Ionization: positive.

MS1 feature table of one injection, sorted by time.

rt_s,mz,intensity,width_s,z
773,140.998,2.4e1,6,-
773,117.959,1.2e1,4,-
774,565.209,4.3e1,6,1
774,182.969,4.0e1,9,-
774,366.372,2.8e1,8,-
774,241.892,2.4e1,3,-
774,363.307,4.2e1,5,-
774,492.274,2.2e1,7,-
774,302.972,1.8e1,5,-
774,137.965,1.7e1,7,-
774,667.133,1.2e1,6,-
775,563.206,3.3e1,6,1
775,548.373,2.4e1,4,-
776,385.293,5.7e1,15,-
776,473.168,2.2e1,4,-
776,441.077,1.2e1,4,-
776,364.327,2.3e1,3,-
777,130.968,1.3e1,8,-
777,223.990,3.2e1,6,-
777,112.516,2.4e1,5,-
777,394.353,2.3e1,4,-
777,186.950,1.4e1,6,-
777,300.973,1.2e1,3,-
778,158.003,1.7e1,6,-
778,143.960,4.5e1,7,-
778,243.886,2.4e1,4,-
779,580.324,3.9e1,5,-
779,334.307,3.5e1,5,-
780,334.319,4.1e1,4,-
780,511.369,1.4e1,5,-
780,742.467,2.5e1,3,-
780,241.892,2.4e1,5,-
780,117.962,1.5e1,4,-
781,241.887,2.9e1,11,-
781,438.374,1.3e1,8,-
781,711.462,6.6e1,5,-
781,465.222,5.9e1,3,-
781,812.457,4.8e1,7,-
781,549.409,4.3e1,3,-
781,722.494,1.8e1,4,-
